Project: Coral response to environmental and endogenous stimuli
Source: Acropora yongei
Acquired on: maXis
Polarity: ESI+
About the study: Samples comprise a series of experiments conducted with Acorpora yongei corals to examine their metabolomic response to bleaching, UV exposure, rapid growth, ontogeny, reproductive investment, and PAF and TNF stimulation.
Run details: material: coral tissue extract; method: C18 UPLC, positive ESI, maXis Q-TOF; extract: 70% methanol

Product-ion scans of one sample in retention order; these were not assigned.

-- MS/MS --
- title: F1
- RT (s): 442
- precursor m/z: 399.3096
n;mass;relative abundance
1;399.304;100
2;394.943;5
3;380.329;7
4;379.177;6
5;366.847;12
6;343.149;5
7;323.924;9
8;311.242;15
9;305.170;14
10;222.900;9
11;217.099;11
12;189.087;8
13;179.142;9
14;151.150;10
15;141.067;10
16;128.956;8
17;119.082;10
18;118.980;4
19;109.102;11
20;98.985;4

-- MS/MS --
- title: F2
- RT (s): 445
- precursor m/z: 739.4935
n;mass;relative abundance
1;737.401;10
2;736.508;8
3;736.474;6
4;664.798;6
5;611.298;6
6;603.832;7
7;583.760;5
8;571.164;6
9;544.027;8
10;478.898;5
11;473.262;5
12;451.879;6
13;429.294;5
14;407.317;6
15;402.279;10
16;402.226;7
17;401.260;8
18;399.248;6
19;386.236;7
20;385.239;9
21;383.248;8
22;382.243;18
23;381.240;100
24;378.315;5
25;375.248;8
26;357.219;6
27;357.009;7
28;351.167;7
29;338.283;7
30;337.164;6
31;294.944;7
32;262.929;6
33;244.941;5
34;215.219;7
35;158.974;6
36;150.130;5

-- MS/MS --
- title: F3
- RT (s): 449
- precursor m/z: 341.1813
n;mass;relative abundance
1;341.178;100
2;339.179;10
3;286.126;11
4;285.114;15
5;281.109;10
6;272.111;12
7;253.099;12
8;242.073;10
9;241.127;11
10;241.077;16
11;223.057;12
12;217.056;10
13;213.162;10
14;205.054;11
15;203.179;10
16;203.054;10
17;202.043;10
18;193.055;19
19;179.041;11
20;169.052;11
21;166.029;11
22;165.056;16
23;165.018;11
24;155.082;15
25;149.053;12
26;139.011;11
27;133.097;20
28;131.083;25
29;124.014;9
30;123.047;11
31;123.014;12
32;119.021;10
33;107.084;10
34;105.070;35
35;104.999;17
36;93.069;11

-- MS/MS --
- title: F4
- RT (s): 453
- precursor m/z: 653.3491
n;mass;relative abundance
1;653.343;100
2;637.345;7
3;636.334;16
4;635.327;21
5;610.367;7
6;609.360;13
7;594.329;12
8;593.320;16
9;592.541;5
10;591.340;8
11;577.307;10
12;576.322;9
13;575.310;55
14;573.339;5
15;561.280;8
16;557.305;11
17;531.319;17
18;461.193;5
19;452.880;6
20;428.278;5
21;423.277;7
22;374.129;5
23;365.232;6
24;365.174;6
25;317.253;5
26;314.190;6
27;299.134;10
28;285.127;5
29;250.165;6
30;234.135;6
31;209.076;5
32;199.109;5
33;184.071;8
34;183.033;6
35;181.122;10
36;109.100;5

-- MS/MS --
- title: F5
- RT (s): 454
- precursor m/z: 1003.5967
n;mass;relative abundance
1;999.523;6
2;654.348;7
3;653.346;18
4;635.346;6
5;631.195;6
6;416.223;7
7;379.161;5
8;376.778;6
9;376.314;7
10;375.245;7
11;375.176;6
12;374.239;21
13;373.233;100
14;371.224;10
15;371.182;6
16;370.124;6
17;355.222;9
18;302.153;6
19;294.939;6
20;288.927;7
21;262.121;11
22;259.121;6
23;246.116;9
24;245.115;17
25;232.141;6
26;215.140;10
27;214.127;5
28;206.080;5
29;205.081;6
30;193.083;11
31;182.092;5
32;181.078;6
33;166.094;6
34;164.080;25
35;163.069;5
36;121.027;5

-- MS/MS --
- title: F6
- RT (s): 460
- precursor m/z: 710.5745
n;mass;relative abundance
1;696.440;7
2;656.888;5
3;654.366;6
4;624.212;5
5;617.201;7
6;602.448;5
7;527.440;7
8;510.763;7
9;509.819;5
10;455.278;8
11;383.260;6
12;380.854;5
13;380.342;8
14;380.226;5
15;379.338;8
16;379.226;38
17;378.334;35
18;374.304;7
19;357.174;6
20;356.234;12
21;355.226;100
22;353.217;5
23;351.760;5
24;341.192;5
25;341.133;5
26;338.338;6
27;334.924;6
28;333.285;7
29;333.196;7
30;311.261;7
31;223.778;5
32;193.085;6
33;191.143;7
34;184.075;12
35;143.087;8
36;129.998;8

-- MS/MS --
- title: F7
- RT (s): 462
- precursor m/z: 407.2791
n;mass;relative abundance
1;407.276;100
2;403.252;9
3;391.195;6
4;349.203;8
5;317.151;7
6;310.183;7
7;302.938;6
8;301.133;6
9;297.158;7
10;296.674;8
11;296.160;10
12;295.152;26
13;290.071;7
14;289.181;7
15;282.176;7
16;281.174;16
17;263.121;7
18;255.103;7
19;239.128;7
20;231.212;9
21;218.112;7
22;202.793;8
23;191.180;9
24;185.077;8
25;184.068;9
26;169.160;6
27;169.047;8
28;168.085;11
29;153.126;7
30;151.108;6
31;151.006;6
32;147.111;7
33;137.094;9
34;132.927;8
35;104.107;9
36;89.966;5

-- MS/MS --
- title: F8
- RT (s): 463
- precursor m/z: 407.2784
n;mass;relative abundance
1;407.275;100
2;405.297;10
3;402.853;13
4;377.265;9
5;374.275;7
6;349.170;6
7;347.146;9
8;340.371;6
9;328.900;9
10;297.175;10
11;296.925;7
12;296.161;10
13;295.151;69
14;283.168;6
15;281.171;23
16;264.903;7
17;237.145;11
18;234.897;6
19;227.139;6
20;219.092;7
21;209.148;7
22;209.119;8
23;191.139;12
24;184.055;8
25;181.159;8
26;175.066;12
27;169.039;7
28;168.150;7
29;160.124;9
30;157.119;9
31;155.021;11
32;143.990;9
33;137.101;7
34;124.998;11
35;121.097;9
36;106.078;13

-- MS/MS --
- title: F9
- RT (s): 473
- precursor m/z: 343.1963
n;mass;relative abundance
1;343.195;100
2;329.103;14
3;277.195;16
4;251.099;20
5;236.083;15
6;233.123;17
7;233.099;15
8;224.064;16
9;223.058;14
10;217.050;14
11;211.064;14
12;208.961;15
13;205.048;15
14;201.041;17
15;195.111;15
16;193.050;43
17;191.112;20
18;189.079;17
19;189.044;15
20;183.067;15
21;171.036;17
22;165.022;14
23;155.984;15
24;147.119;20
25;143.084;15
26;142.001;15
27;141.026;19
28;137.099;15
29;125.161;16
30;121.031;14
31;119.019;14
32;107.085;30
33;105.070;18
34;105.011;16
35;95.083;16
36;90.085;13

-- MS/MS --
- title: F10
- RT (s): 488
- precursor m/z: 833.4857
n;mass;relative abundance
1;833.478;100
2;831.577;7
3;830.586;8
4;829.623;6
5;828.866;7
6;812.559;8
7;811.370;6
8;799.565;7
9;780.540;8
10;764.528;7
11;688.469;6
12;682.764;6
13;646.818;6
14;643.355;7
15;620.435;7
16;593.843;6
17;593.261;7
18;516.794;7
19;515.257;12
20;495.129;7
21;493.280;8
22;475.285;7
23;471.311;8
24;403.282;9
25;390.897;10
26;383.710;8
27;383.282;10
28;310.138;6
29;304.904;9
30;277.187;8
31;263.184;7
32;245.081;8
33;187.087;8
34;185.075;6
35;184.072;56
36;182.983;7

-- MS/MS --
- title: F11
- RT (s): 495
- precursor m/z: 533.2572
n;mass;relative abundance
1;533.254;71
2;531.418;6
3;528.747;6
4;523.511;11
5;518.234;6
6;517.248;17
7;516.244;31
8;515.326;7
9;515.241;100
10;506.279;8
11;505.255;11
12;500.218;8
13;499.225;6
14;496.325;9
15;489.270;7
16;486.207;6
17;473.417;6
18;467.279;6
19;447.228;9
20;413.828;5
21;401.297;6
22;387.313;6
23;361.232;6
24;353.265;8
25;332.154;6
26;331.052;5
27;330.914;9
28;329.161;8
29;308.916;7
30;284.849;5
31;259.057;7
32;240.158;8
33;194.942;10
34;191.032;10
35;119.083;11
36;107.968;6

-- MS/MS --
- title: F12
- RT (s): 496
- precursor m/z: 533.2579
n;mass;relative abundance
1;533.254;100
2;531.375;3
3;517.257;5
4;516.245;26
5;515.241;69
6;514.173;5
7;511.159;4
8;506.230;3
9;505.264;8
10;504.222;3
11;503.243;3
12;501.221;3
13;488.251;3
14;487.256;3
15;476.214;5
16;473.389;3
17;446.223;3
18;443.356;3
19;419.010;3
20;407.814;3
21;357.347;5
22;336.170;3
23;324.068;4
24;274.915;3
25;262.932;3
26;252.159;3
27;250.144;3
28;239.154;4
29;200.950;3
30;194.933;3

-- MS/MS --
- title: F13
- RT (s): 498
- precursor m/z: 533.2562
n;mass;relative abundance
1;533.256;100
2;531.383;19
3;531.350;13
4;517.238;9
5;516.248;32
6;515.316;10
7;515.242;77
8;506.275;6
9;505.246;11
10;500.221;8
11;499.251;7
12;492.373;7
13;490.247;11
14;489.249;11
15;487.242;9
16;478.239;6
17;477.261;11
18;475.410;9
19;453.080;7
20;440.127;10
21;429.153;11
22;414.845;8
23;412.129;6
24;397.229;9
25;383.265;10
26;370.214;11
27;369.245;7
28;324.247;12
29;306.131;9
30;271.166;7
31;261.105;10
32;250.179;7
33;247.129;9
34;200.964;13
35;150.127;8
36;135.005;9

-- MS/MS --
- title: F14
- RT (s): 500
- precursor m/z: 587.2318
n;mass;relative abundance
1;587.228;100
2;577.273;2
3;557.154;2
4;556.210;2
5;545.242;2
6;544.236;8
7;543.240;9
8;537.202;2
9;529.426;2
10;529.208;2
11;528.209;3
12;527.207;7
13;514.231;2
14;513.223;2
15;511.207;5
16;507.405;2
17;500.214;2
18;487.138;2
19;485.234;2
20;484.229;3
21;483.229;4
22;458.763;2
23;457.221;2
24;455.270;2
25;455.213;3
26;390.815;2
27;321.163;2
28;317.223;2
29;301.197;2
30;278.929;2
31;236.916;2
32;231.131;3
33;205.122;2
34;200.949;2
35;184.910;2
36;109.104;2

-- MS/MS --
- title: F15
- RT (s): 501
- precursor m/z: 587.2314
n;mass;relative abundance
1;587.231;100
2;585.420;4
3;584.309;5
4;545.248;5
5;544.253;6
6;543.235;8
7;541.246;6
8;529.206;4
9;528.227;4
10;528.195;5
11;527.209;25
12;514.233;4
13;513.398;3
14;512.213;4
15;511.229;8
16;501.206;4
17;499.212;4
18;496.202;6
19;484.221;7
20;483.212;5
21;481.197;5
22;461.179;5
23;457.251;4
24;442.323;4
25;431.168;4
26;390.315;4
27;381.189;6
28;346.143;4
29;341.376;6
30;279.870;6
31;195.000;3
32;173.024;4
33;158.969;5
34;132.994;5
35;123.043;5
36;111.115;5

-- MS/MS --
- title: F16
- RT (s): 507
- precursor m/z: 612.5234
n;mass;relative abundance
1;612.520;100
2;610.506;12
3;609.358;10
4;435.265;7
5;415.295;7
6;398.218;9
7;369.231;7
8;356.295;9
9;353.913;7
10;313.209;7
11;299.114;8
12;298.207;13
13;297.201;47
14;276.167;6
15;275.252;6
16;263.171;8
17;259.253;6
18;257.233;8
19;250.176;7
20;239.236;14
21;224.150;8
22;200.954;9
23;197.179;6
24;195.172;20
25;184.899;7
26;177.169;9
27;172.117;14
28;167.179;8
29;167.112;8
30;150.132;10
31;133.104;9
32;125.000;10
33;111.114;7
34;109.102;7
35;107.968;7
36;91.055;12

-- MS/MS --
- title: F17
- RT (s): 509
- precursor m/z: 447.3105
n;mass;relative abundance
1;447.310;100
2;445.349;6
3;418.949;5
4;417.288;19
5;417.094;6
6;416.292;10
7;415.279;42
8;399.939;6
9;399.402;6
10;399.171;9
11;384.252;14
12;383.277;19
13;383.246;19
14;381.303;13
15;373.164;11
16;372.211;19
17;359.132;18
18;357.129;14
19;345.143;20
20;337.200;13
21;309.182;10
22;307.184;13
23;283.085;11
24;243.938;14
25;205.053;15
26;184.077;11
27;141.158;18
28;131.998;19
29;112.078;19
30;109.098;15
31;104.105;6

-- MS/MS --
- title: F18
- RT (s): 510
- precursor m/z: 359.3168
n;mass;relative abundance
1;344.175;73
2;341.297;79
3;319.114;35
4;301.158;64
5;263.105;85
6;241.204;59
7;192.940;24
8;165.160;61
9;163.150;80
10;109.100;70
11;102.098;100
12;97.098;77
13;95.098;74

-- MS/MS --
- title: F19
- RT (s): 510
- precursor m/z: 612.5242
n;mass;relative abundance
1;612.522;100
2;524.362;7
3;433.115;6
4;399.318;6
5;356.271;9
6;353.998;8
7;337.100;8
8;313.902;9
9;302.212;9
10;298.202;7
11;297.207;54
12;295.811;8
13;293.853;10
14;277.166;8
15;273.951;14
16;269.172;7
17;257.253;7
18;256.153;9
19;255.154;7
20;253.143;8
21;247.886;7
22;243.214;11
23;240.228;10
24;239.243;26
25;239.141;6
26;238.182;10
27;235.114;7
28;196.129;7
29;195.174;7
30;195.086;7
31;192.951;7
32;177.057;10
33;152.148;7
34;145.098;6
35;123.114;10
36;121.101;9

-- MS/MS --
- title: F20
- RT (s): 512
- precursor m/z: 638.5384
n;mass;relative abundance
1;638.532;100
2;635.408;15
3;623.942;14
4;595.763;14
5;585.414;18
6;583.335;13
7;547.438;15
8;427.028;12
9;424.859;12
10;381.281;12
11;368.871;18
12;352.910;13
13;338.092;18
14;336.191;14
15;335.273;22
16;307.166;13
17;297.201;16
18;295.941;16
19;283.121;18
20;281.974;15
21;279.161;15
22;278.141;15
23;262.925;15
24;237.105;15
25;227.956;18
26;226.887;14
27;209.071;15
28;201.170;16
29;197.073;22
30;195.175;17
31;190.930;19
32;174.130;16
33;149.136;12
34;144.102;16
35;139.051;13
36;135.121;15

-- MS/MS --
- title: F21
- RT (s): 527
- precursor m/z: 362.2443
n;mass;relative abundance
1;362.243;100
2;317.184;11
3;304.139;11
4;261.144;14
5;226.945;14
6;220.994;5
7;220.140;13
8;179.150;13
9;162.971;18
10;155.081;19
11;150.025;10
12;149.190;7
13;149.022;14
14;111.078;16

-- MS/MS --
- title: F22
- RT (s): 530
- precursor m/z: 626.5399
n;mass;relative abundance
1;626.540;100
2;565.371;12
3;513.226;11
4;479.852;10
5;426.828;13
6;405.351;17
7;398.286;13
8;378.934;14
9;371.322;17
10;369.288;11
11;355.127;18
12;351.853;14
13;347.217;15
14;336.934;13
15;329.877;16
16;321.905;11
17;301.915;11
18;291.192;13
19;285.922;11
20;285.286;14
21;284.191;17
22;283.186;35
23;271.120;15
24;268.939;19
25;264.933;15
26;243.936;12
27;226.946;18
28;218.975;15
29;217.937;16
30;216.930;16
31;200.948;18
32;197.137;12
33;189.164;13
34;181.157;14
35;163.146;14
36;135.001;14

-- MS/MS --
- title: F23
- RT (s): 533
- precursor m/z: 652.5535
n;mass;relative abundance
1;652.546;100
2;650.538;11
3;532.833;9
4;429.339;12
5;428.156;9
6;423.282;11
7;409.854;9
8;396.302;10
9;392.256;11
10;372.861;12
11;366.303;10
12;314.919;11
13;311.261;10
14;310.927;9
15;310.198;11
16;307.246;10
17;295.090;9
18;294.888;10
19;285.286;11
20;270.979;11
21;267.267;14
22;243.945;10
23;240.136;10
24;226.950;22
25;208.183;11
26;207.175;16
27;175.085;10
28;174.951;12
29;165.155;12
30;164.151;9
31;158.961;11
32;147.114;11
33;123.083;11
34;121.968;14
35;115.081;10
36;109.100;9

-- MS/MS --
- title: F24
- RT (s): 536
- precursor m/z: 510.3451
n;mass;relative abundance
1;510.341;100
2;485.789;20
3;469.363;20
4;468.165;16
5;449.773;18
6;441.349;21
7;439.380;20
8;418.859;17
9;404.925;24
10;399.266;22
11;381.304;23
12;372.883;17
13;372.160;17
14;358.781;22
15;349.121;17
16;335.262;18
17;333.159;26
18;323.144;24
19;306.855;18
20;303.747;19
21;300.902;17
22;291.973;18
23;287.205;17
24;278.144;20
25;263.122;23
26;248.014;17
27;238.148;21
28;226.953;22
29;222.098;20
30;220.943;19
31;200.964;20
32;158.965;20
33;154.091;16
34;139.012;26
35;125.098;18
36;124.076;29

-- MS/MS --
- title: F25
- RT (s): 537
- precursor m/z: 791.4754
n;mass;relative abundance
1;791.466;100
2;789.572;4
3;789.047;5
4;788.580;4
5;787.586;7
6;769.630;6
7;612.083;5
8;590.823;5
9;583.484;5
10;547.843;7
11;519.271;4
12;517.825;4
13;517.274;19
14;516.291;4
15;516.259;11
16;514.877;6
17;485.780;7
18;485.188;5
19;471.845;5
20;455.145;6
21;430.944;4
22;404.913;5
23;401.935;5
24;386.885;5
25;382.903;5
26;318.943;8
27;299.950;8
28;244.977;6
29;226.948;5
30;225.065;6
31;200.947;6
32;184.107;7
33;184.076;6
34;147.118;5
35;133.099;6
36;132.994;6

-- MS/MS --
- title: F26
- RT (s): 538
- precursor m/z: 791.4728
n;mass;relative abundance
1;791.475;100
2;789.558;8
3;789.345;7
4;727.439;6
5;670.201;6
6;627.912;6
7;604.487;7
8;589.761;6
9;527.367;6
10;518.293;6
11;517.273;8
12;515.271;6
13;505.877;7
14;465.239;6
15;457.885;6
16;449.859;7
17;447.905;8
18;403.290;6
19;385.885;10
20;384.287;7
21;379.868;8
22;371.134;7
23;370.919;6
24;364.896;6
25;334.869;6
26;330.245;6
27;311.928;8
28;270.973;6
29;266.139;6
30;242.926;9
31;226.955;7
32;193.165;7
33;190.925;6
34;184.073;10
35;175.963;9
36;158.971;6

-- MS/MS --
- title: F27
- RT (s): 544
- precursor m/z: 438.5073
n;mass;relative abundance
1;438.501;100
2;436.507;6
3;433.108;11
4;421.519;11
5;399.251;10
6;397.721;7
7;363.168;11
8;306.093;6
9;301.172;14
10;254.980;14
11;226.013;12
12;214.248;6
13;214.079;14
14;208.895;11
15;195.108;11
16;187.217;12
17;181.090;16
18;158.963;14

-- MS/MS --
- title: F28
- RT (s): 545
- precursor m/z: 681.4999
n;mass;relative abundance
1;681.494;62
2;679.590;16
3;679.495;14
4;678.603;17
5;678.557;16
6;678.513;17
7;639.444;40
8;638.448;42
9;591.845;15
10;560.492;21
11;559.513;16
12;541.482;39
13;540.536;16
14;540.473;100
15;540.059;18
16;500.483;17
17;474.048;20
18;417.288;14
19;406.829;14
20;385.239;17
21;378.910;17
22;282.171;25
23;275.892;17
24;226.955;20
25;226.890;14
26;216.918;13
27;200.953;16
28;184.074;22
29;167.921;19
30;164.005;39
31;158.963;20
32;138.058;20
33;129.988;18
34;123.943;13
35;121.966;17
36;101.075;23

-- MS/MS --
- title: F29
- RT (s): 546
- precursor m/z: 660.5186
n;mass;relative abundance
1;642.506;11
2;543.505;11
3;520.486;17
4;519.489;86
5;518.488;100
6;501.597;14
7;501.483;39
8;500.480;98
9;446.433;12
10;435.106;11
11;432.337;12
12;382.019;11
13;369.907;11
14;367.030;12
15;352.895;11
16;348.935;10
17;320.880;12
18;281.260;16
19;280.262;23
20;264.262;13
21;263.263;17
22;262.252;81
23;246.248;10
24;245.230;10
25;207.204;14
26;184.885;13
27;181.092;12
28;166.030;19
29;151.964;13
30;151.121;16
31;133.097;16
32;128.949;15
33;124.010;11
34;107.964;16
35;105.066;12
36;94.063;10

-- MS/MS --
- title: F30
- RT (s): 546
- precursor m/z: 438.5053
n;mass;relative abundance
1;438.500;100
2;379.220;9
3;339.047;11
4;319.224;11
5;270.317;11
6;265.104;10
7;249.144;9
8;247.163;6
9;235.123;12
10;205.087;10
11;189.994;10
12;186.222;12
13;161.058;15
14;158.958;14
15;152.991;10
16;151.153;13
17;121.117;10

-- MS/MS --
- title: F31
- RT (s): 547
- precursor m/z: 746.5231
n;mass;relative abundance
1;746.515;100
2;725.876;10
3;687.475;13
4;677.168;9
5;661.307;12
6;655.088;11
7;606.464;10
8;550.338;9
9;514.913;13
10;474.812;10
11;452.864;10
12;448.900;9
13;417.146;13
14;413.314;10
15;407.870;10
16;406.950;9
17;405.916;11
18;391.818;12
19;385.278;14
20;385.220;10
21;384.224;9
22;380.819;10
23;379.263;13
24;378.910;18
25;334.843;9
26;320.876;9
27;280.896;15
28;278.912;9
29;277.925;12
30;268.958;10
31;267.902;13
32;226.950;13
33;217.126;12
34;200.949;15
35;191.938;10
36;184.080;13

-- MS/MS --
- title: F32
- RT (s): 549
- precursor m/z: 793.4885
n;mass;relative abundance
1;793.489;100
2;778.506;24
3;777.475;13
4;731.518;13
5;677.874;14
6;671.479;14
7;633.458;26
8;593.867;14
9;546.806;13
10;543.279;14
11;522.861;16
12;492.286;15
13;491.267;14
14;457.322;14
15;456.306;14
16;455.307;13
17;455.163;15
18;452.297;12
19;411.250;14
20;388.854;14
21;386.233;13
22;360.264;16
23;331.218;12
24;285.219;12
25;267.215;12
26;240.189;12
27;226.948;13
28;201.174;14
29;195.111;16
30;184.069;28
31;161.101;15
32;158.968;17
33;135.077;18
34;117.071;14
35;109.065;16
36;105.072;22

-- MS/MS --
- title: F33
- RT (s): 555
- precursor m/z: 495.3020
n;mass;relative abundance
1;495.304;100
2;493.363;13
3;493.226;11
4;493.195;6
5;427.884;14
6;413.253;13
7;389.670;21
8;382.798;5
9;379.255;6
10;361.307;14
11;315.152;14
12;294.943;13
13;293.230;13
14;287.192;9
15;268.965;11
16;258.279;11
17;242.839;9
18;226.953;12
19;197.070;15
20;158.963;19
21;156.920;7

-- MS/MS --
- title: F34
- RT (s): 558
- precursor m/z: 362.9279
n;mass;relative abundance
1;361.241;25
2;360.363;25
3;350.849;27
4;325.133;15
5;321.215;14
6;317.038;10
7;291.175;32
8;249.185;16
9;236.208;20
10;230.055;21
11;226.948;39
12;167.145;14
13;158.964;100
14;90.979;15

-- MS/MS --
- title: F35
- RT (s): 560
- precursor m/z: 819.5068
n;mass;relative abundance
1;819.502;100
2;817.610;8
3;816.574;7
4;802.763;10
5;763.525;8
6;749.512;11
7;730.016;8
8;613.423;11
9;573.871;10
10;546.414;10
11;481.862;10
12;481.164;13
13;476.834;10
14;464.881;11
15;462.884;9
16;459.917;8
17;449.841;8
18;437.196;8
19;436.880;10
20;429.226;10
21;421.907;8
22;398.877;7
23;396.920;8
24;393.303;8
25;379.933;12
26;378.914;7
27;378.221;8
28;352.915;9
29;338.945;12
30;336.922;10
31;336.830;8
32;294.943;13
33;277.905;13
34;243.938;9
35;202.952;11
36;200.947;9

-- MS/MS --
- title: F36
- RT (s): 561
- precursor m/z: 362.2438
n;mass;relative abundance
1;362.242;100
2;346.212;10
3;307.162;8
4;275.076;11
5;230.053;16
6;225.116;10
7;158.963;43
8;149.095;12
9;140.964;11
10;123.076;14
11;104.972;12
12;100.937;8
13;90.976;23

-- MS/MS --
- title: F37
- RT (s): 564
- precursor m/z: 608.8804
n;mass;relative abundance
1;607.343;13
2;607.299;23
3;606.397;13
4;605.412;11
5;471.264;13
6;393.297;13
7;365.109;10
8;363.282;19
9;362.937;13
10;362.270;14
11;361.308;15
12;349.186;12
13;339.936;12
14;337.866;16
15;336.925;22
16;331.187;10
17;323.181;20
18;320.868;15
19;311.254;14
20;305.140;15
21;284.823;15
22;270.983;20
23;270.223;12
24;269.870;12
25;268.942;19
26;253.876;13
27;249.186;16
28;235.127;14
29;233.917;12
30;210.917;17
31;201.998;10
32;201.953;12
33;200.952;100
34;179.108;18
35;158.959;20
36;136.083;12

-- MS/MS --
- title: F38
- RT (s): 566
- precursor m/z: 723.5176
n;mass;relative abundance
1;723.514;100
2;721.580;11
3;721.473;12
4;685.435;11
5;658.834;13
6;629.849;11
7;589.318;19
8;549.775;12
9;544.831;12
10;530.874;11
11;528.501;13
12;420.238;22
13;404.935;18
14;404.851;12
15;393.300;14
16;385.883;17
17;381.298;10
18;362.266;12
19;361.252;14
20;354.191;21
21;352.892;12
22;350.873;17
23;336.935;24
24;318.163;10
25;314.909;13
26;312.833;11
27;295.929;19
28;282.915;12
29;282.892;15
30;270.980;16
31;259.221;10
32;255.935;14
33;244.978;15
34;226.954;17
35;218.920;17
36;158.968;40

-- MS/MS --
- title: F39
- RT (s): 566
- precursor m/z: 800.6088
n;mass;relative abundance
1;800.607;100
2;798.526;15
3;797.518;14
4;796.497;14
5;694.914;21
6;651.692;13
7;583.886;14
8;548.866;18
9;494.471;17
10;466.219;15
11;463.901;12
12;461.064;12
13;458.848;13
14;446.911;13
15;433.329;13
16;430.907;20
17;404.887;21
18;395.895;11
19;394.890;24
20;393.305;13
21;393.294;12
22;386.319;13
23;352.889;11
24;348.892;14
25;336.938;12
26;319.183;18
27;310.928;29
28;245.075;15
29;243.942;15
30;242.927;14
31;226.956;18
32;219.096;17
33;200.957;17
34;185.084;20
35;184.072;31
36;174.951;16

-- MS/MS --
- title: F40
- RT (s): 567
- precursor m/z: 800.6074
n;mass;relative abundance
1;800.602;100
2;743.472;10
3;622.800;10
4;582.908;9
5;530.862;12
6;528.903;8
7;525.836;10
8;509.877;8
9;489.935;10
10;463.870;10
11;462.860;14
12;457.820;10
13;457.309;11
14;453.216;17
15;445.097;8
16;429.298;8
17;413.270;12
18;408.095;9
19;402.962;9
20;394.885;13
21;378.942;10
22;378.907;8
23;376.211;12
24;375.934;8
25;348.204;12
26;343.212;9
27;337.884;11
28;336.934;10
29;329.175;8
30;322.880;9
31;302.915;9
32;226.949;13
33;200.954;12
34;185.078;12
35;184.072;12
36;104.107;18
